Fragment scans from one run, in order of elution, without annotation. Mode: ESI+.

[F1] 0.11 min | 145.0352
{84.960, 100}
{122.019, 65}
{102.970, 21}
{121.966, 14}
{120.981, 8}
{97.008, 5}
{56.965, 3}
{85.963, 3}
{62.929, 2}
{103.956, 1}
{118.968, 1}
{104.009, 1}
{86.956, 1}
{78.997, 1}
{100.112, 1}

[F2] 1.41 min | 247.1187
{247.119, 100}
{224.927, 25}
{124.087, 18}
{175.074, 7}
{134.047, 7}
{84.959, 4}
{74.105, 3}

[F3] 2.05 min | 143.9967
{84.960, 100}
{79.018, 42}
{122.019, 25}
{102.970, 21}
{88.023, 21}
{120.981, 8}
{120.024, 8}
{70.013, 7}
{56.965, 5}
{121.966, 5}
{97.008, 3}
{143.997, 1}

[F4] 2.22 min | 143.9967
{84.960, 100}
{79.018, 43}
{122.019, 28}
{102.970, 21}
{88.023, 20}
{120.024, 10}
{120.981, 8}
{70.013, 6}
{121.966, 6}
{56.965, 6}
{97.008, 4}
{143.996, 1}
{125.986, 1}

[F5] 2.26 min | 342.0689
{306.047, 100}
{294.046, 60}
{246.044, 26}
{291.024, 20}
{264.054, 19}
{258.044, 18}
{279.024, 13}
{243.075, 13}
{276.054, 10}
{324.057, 10}
{247.051, 9}
{342.069, 8}
{307.050, 7}
{263.044, 7}
{248.059, 6}
{295.049, 6}
{259.050, 4}
{277.061, 4}

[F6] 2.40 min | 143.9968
{84.960, 100}
{79.018, 96}
{88.023, 47}
{122.019, 33}
{102.970, 21}
{70.013, 18}
{120.024, 11}
{56.965, 10}
{121.966, 9}
{120.981, 8}
{97.008, 4}
{97.028, 2}
{143.997, 1}
{62.929, 1}
{91.028, 1}
{81.015, 1}

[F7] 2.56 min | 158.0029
{125.003, 100}
{106.992, 44}
{97.008, 39}
{128.951, 37}
{55.935, 35}
{146.961, 27}
{135.945, 18}
{153.956, 12}
{125.961, 9}
{78.997, 9}
{88.968, 8}
{90.948, 7}
{72.937, 6}
{107.950, 6}
{56.965, 6}
{73.029, 4}
{87.044, 4}
{114.971, 3}

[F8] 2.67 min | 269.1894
{247.026, 100}
{229.016, 14}
{269.190, 13}
{211.005, 11}
{265.037, 5}
{119.085, 4}
{241.196, 3}
{84.081, 3}
{85.065, 3}
{72.938, 3}
{251.180, 3}
{93.070, 3}
{173.096, 3}
{133.101, 2}
{155.880, 2}
{71.919, 2}
{78.068, 2}

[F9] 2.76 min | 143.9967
{79.018, 100}
{84.960, 58}
{88.023, 48}
{122.019, 23}
{70.013, 17}
{102.970, 13}
{56.965, 8}
{121.966, 7}
{120.024, 7}
{120.981, 5}
{97.008, 3}
{97.028, 2}
{81.014, 1}
{61.008, 1}
{62.929, 1}

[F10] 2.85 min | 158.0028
{125.003, 100}
{106.992, 43}
{97.008, 41}
{128.951, 34}
{55.935, 27}
{146.961, 24}
{135.945, 16}
{153.956, 11}
{78.997, 8}
{56.965, 8}
{90.948, 6}
{125.961, 6}
{88.969, 6}
{107.950, 6}
{73.029, 6}
{72.937, 6}
{87.044, 4}
{114.971, 3}

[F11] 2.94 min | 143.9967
{79.018, 100}
{88.023, 49}
{84.960, 46}
{70.013, 19}
{122.019, 18}
{102.970, 9}
{56.965, 9}
{121.966, 7}
{120.024, 6}
{120.981, 4}
{97.008, 2}
{97.028, 1}
{80.016, 1}
{62.929, 1}
{85.018, 1}

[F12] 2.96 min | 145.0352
{122.019, 100}
{84.960, 51}
{121.966, 26}
{118.065, 15}
{102.970, 10}
{97.008, 7}
{81.014, 6}
{62.929, 4}
{120.981, 4}
{90.020, 3}
{103.956, 2}
{104.009, 2}
{56.965, 2}
{145.035, 2}
{120.024, 1}
{123.023, 1}
{78.997, 1}
{85.963, 1}

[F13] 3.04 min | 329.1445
{329.145, 100}
{86.097, 13}
{116.070, 10}
{70.065, 10}
{191.054, 9}
{72.081, 7}
{92.084, 6}
{71.091, 5}

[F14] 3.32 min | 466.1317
{361.144, 100}
{254.070, 44}
{343.132, 33}
{379.154, 31}
{236.059, 19}
{362.148, 10}
{415.199, 6}
{443.114, 5}
{86.096, 4}
{380.157, 3}
{344.137, 2}
{272.082, 2}
{412.310, 2}
{343.170, 2}
{200.060, 2}
{238.076, 2}
{308.112, 1}
{415.947, 1}

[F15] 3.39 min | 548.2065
{343.166, 100}
{466.233, 19}
{344.169, 13}
{164.071, 3}
{548.207, 2}
{140.068, 2}
{467.234, 2}
{86.096, 2}
{435.230, 2}
{193.856, 2}
{82.046, 2}
{53.053, 1}
{59.011, 1}

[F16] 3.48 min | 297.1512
{232.928, 100}
{250.939, 49}
{279.141, 36}
{214.917, 19}
{204.933, 18}
{84.960, 13}
{158.928, 12}
{176.938, 12}
{251.180, 6}
{261.130, 5}
{186.923, 5}
{107.086, 4}
{159.116, 4}
{81.070, 3}
{297.154, 3}
{95.085, 3}
{105.071, 3}
{237.091, 3}

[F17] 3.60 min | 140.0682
{140.068, 100}
{56.965, 70}
{74.097, 62}
{116.966, 11}
{114.089, 6}
{97.991, 4}
{80.945, 2}
{116.973, 2}
{116.002, 2}
{100.024, 2}
{75.100, 2}
{98.984, 1}
{111.968, 1}
{97.029, 1}
{113.964, 1}
{117.966, 1}

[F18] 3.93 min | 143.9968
{79.018, 100}
{88.023, 44}
{84.960, 20}
{70.013, 17}
{122.019, 12}
{121.966, 8}
{56.965, 8}
{102.970, 4}
{120.024, 2}
{120.981, 2}
{81.014, 1}
{62.929, 1}
{97.028, 1}
{97.008, 1}
{61.008, 1}

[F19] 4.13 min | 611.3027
{180.102, 100}
{460.288, 62}
{124.043, 42}
{337.252, 38}
{181.105, 29}
{303.169, 25}
{478.296, 20}
{304.172, 18}
{319.242, 15}
{209.133, 12}
{206.085, 8}
{496.308, 8}
{461.292, 7}
{227.144, 7}
{124.076, 7}
{318.153, 4}
{213.164, 3}
{338.255, 3}

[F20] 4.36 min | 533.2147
{142.939, 100}
{417.238, 14}
{533.218, 11}
{435.249, 6}
{413.265, 6}
{119.085, 2}
{159.117, 2}
{284.909, 1}
{418.242, 1}
{318.109, 1}
{147.117, 1}
{114.867, 1}

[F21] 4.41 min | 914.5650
{373.274, 100}
{355.263, 43}
{374.277, 15}
{408.312, 6}
{356.267, 5}
{159.117, 5}
{247.169, 4}
{337.253, 4}
{391.284, 3}
{261.186, 3}
{245.154, 3}
{213.164, 3}
{231.174, 2}
{147.117, 1}
{319.242, 1}
{211.148, 1}
{161.132, 1}
{107.086, 1}

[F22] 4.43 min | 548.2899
{140.068, 100}
{355.263, 46}
{373.274, 43}
{356.265, 9}
{415.319, 5}
{119.085, 5}
{303.095, 5}
{213.163, 5}
{222.775, 5}
{228.854, 5}
{380.302, 5}
{81.070, 5}
{107.085, 5}
{141.072, 4}

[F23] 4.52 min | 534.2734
{465.252, 100}
{447.242, 77}
{362.232, 44}
{429.231, 22}
{411.221, 14}
{466.255, 13}
{448.245, 10}
{344.221, 9}
{488.269, 3}
{326.213, 3}
{517.347, 2}
{493.247, 2}
{363.238, 2}
{430.236, 2}
{140.068, 2}
{393.211, 2}
{387.221, 1}
{483.259, 1}

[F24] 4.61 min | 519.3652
{519.368, 100}
{140.068, 5}
{450.278, 5}
{449.280, 5}
{369.282, 3}
{431.260, 3}
{109.101, 3}
{121.101, 3}
{95.086, 2}

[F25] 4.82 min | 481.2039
{335.189, 100}
{317.178, 47}
{353.200, 24}
{336.192, 10}
{318.182, 5}
{75.026, 4}
{358.206, 3}
{354.204, 2}

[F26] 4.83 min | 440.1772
{335.189, 100}
{317.178, 41}
{353.201, 20}
{336.193, 8}
{335.230, 3}
{95.085, 3}
{81.070, 2}
{138.154, 2}
{318.184, 2}
{149.097, 2}
{135.117, 2}

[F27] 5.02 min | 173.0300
{150.014, 100}
{122.019, 59}
{87.044, 22}
{132.003, 21}
{99.003, 11}
{130.039, 7}
{148.977, 7}
{149.941, 5}
{130.966, 4}
{173.030, 4}
{72.081, 3}
{131.930, 3}
{107.950, 3}
{97.007, 1}
{151.018, 1}
{88.047, 1}
{125.961, 1}
{90.903, 1}

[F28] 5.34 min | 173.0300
{150.014, 100}
{122.019, 65}
{87.044, 28}
{132.004, 24}
{99.003, 11}
{149.941, 9}
{130.039, 9}
{148.977, 5}
{147.038, 4}
{130.966, 4}
{72.081, 3}
{131.930, 3}
{173.030, 3}
{90.903, 3}
{138.033, 2}
{125.961, 1}
{88.048, 1}
{151.018, 1}

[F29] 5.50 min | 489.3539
{95.085, 100}
{390.978, 72}
{93.070, 71}
{109.956, 69}
{319.002, 62}
{180.986, 58}
{239.974, 57}
{67.052, 57}
{101.071, 56}

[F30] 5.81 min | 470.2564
{447.240, 100}
{429.231, 27}
{80.948, 11}
{282.903, 8}
{269.855, 8}
{57.936, 7}
{450.685, 7}
{110.079, 7}
{148.834, 7}
{94.079, 6}
{81.070, 6}
{57.036, 6}

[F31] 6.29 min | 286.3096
{286.310, 100}
{240.911, 52}
{222.900, 23}
{62.061, 9}
{69.982, 6}
{224.215, 6}
{257.737, 6}

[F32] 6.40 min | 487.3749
{487.378, 100}
{90.977, 10}
{419.177, 9}
{121.065, 7}
{371.440, 6}
{81.892, 6}
{70.070, 6}
{158.112, 6}
{73.881, 5}
{72.030, 4}

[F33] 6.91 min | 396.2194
{337.182, 100}
{355.193, 56}
{335.167, 33}
{169.026, 17}
{338.184, 14}
{113.000, 11}
{356.198, 8}
{378.208, 4}
{336.184, 2}
{97.101, 2}
{333.149, 2}
{261.884, 2}
{382.861, 2}
{257.086, 2}
{386.980, 2}
{69.070, 2}
{71.086, 1}
{57.070, 1}

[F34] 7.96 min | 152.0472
{88.004, 100}
{97.010, 54}
{111.020, 22}
{89.002, 22}
{115.964, 21}
{100.014, 18}
{152.047, 16}
{87.004, 16}
{133.975, 11}
{98.007, 11}
{138.980, 10}
{112.018, 5}
{78.999, 5}
{117.959, 5}
{116.972, 4}
{110.072, 4}
{113.964, 4}
{59.073, 4}

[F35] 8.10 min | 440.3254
{440.326, 100}
{158.034, 15}
{90.977, 12}
{305.281, 9}
{158.964, 4}
{87.044, 2}
{80.948, 1}
{160.049, 1}
{223.191, 1}
{82.945, 1}
{269.087, 1}
{57.070, 1}

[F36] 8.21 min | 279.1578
{149.023, 100}
{90.977, 32}
{80.948, 23}
{279.161, 6}
{57.070, 6}
{268.201, 3}
{201.046, 3}
{234.104, 3}

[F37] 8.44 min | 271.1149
{271.116, 100}
{184.889, 68}
{135.003, 15}
{57.070, 7}
{97.101, 6}

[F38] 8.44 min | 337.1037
{184.889, 100}
{337.103, 33}
{80.948, 14}
{90.977, 13}
{200.863, 7}
{252.875, 4}
{318.345, 4}
{269.868, 4}
{207.098, 3}
{161.210, 3}
{57.070, 3}

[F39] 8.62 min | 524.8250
{184.889, 100}
{252.876, 67}
{320.863, 37}
{73.029, 6}
{89.060, 5}
{80.948, 5}
{216.760, 4}

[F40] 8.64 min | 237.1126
{237.114, 100}
{172.978, 9}
{210.103, 5}
{65.982, 4}
{88.992, 4}

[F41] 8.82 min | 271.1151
{271.116, 100}
{184.889, 73}
{135.003, 20}
{185.889, 8}
{230.140, 5}
{260.900, 5}
{249.801, 5}
{225.111, 5}
{108.868, 4}

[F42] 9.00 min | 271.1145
{271.116, 100}
{184.889, 59}
{135.002, 26}
{185.889, 16}
{124.087, 6}
{230.140, 5}
{162.998, 4}
{189.114, 4}
{260.322, 4}
{192.915, 3}
{68.086, 3}

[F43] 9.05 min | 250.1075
{250.109, 100}
{182.894, 26}
{80.948, 11}
{107.967, 9}
{59.049, 7}
{61.995, 4}

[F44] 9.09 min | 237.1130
{237.114, 100}
{210.077, 7}
{209.082, 5}
{202.165, 4}

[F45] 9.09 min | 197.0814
{197.082, 100}
{174.992, 9}
{170.071, 5}
{85.028, 5}
{62.982, 4}
{156.055, 4}
{157.063, 4}
{86.072, 4}
{113.964, 4}

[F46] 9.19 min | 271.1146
{271.116, 100}
{184.889, 65}
{135.003, 30}
{162.998, 20}
{230.141, 7}
{189.115, 5}
{210.141, 5}
{108.047, 4}
{57.071, 4}

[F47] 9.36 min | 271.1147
{271.116, 100}
{184.889, 58}
{135.003, 21}
{162.998, 9}
{230.141, 8}
{90.977, 6}
{88.101, 6}
{189.114, 5}
{79.948, 5}

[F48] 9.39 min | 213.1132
{213.113, 100}
{119.060, 3}
{88.076, 3}
{186.078, 3}
{190.004, 2}
{131.088, 2}
{211.028, 2}
{106.934, 2}

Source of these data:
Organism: Mus musculus
Acquired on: Q Exactive
Preparation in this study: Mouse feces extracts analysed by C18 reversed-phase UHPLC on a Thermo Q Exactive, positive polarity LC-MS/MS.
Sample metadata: medium: low-fat diet; genotype: Fpr1 knockout; material: feces
Study: SEED - Fpr1
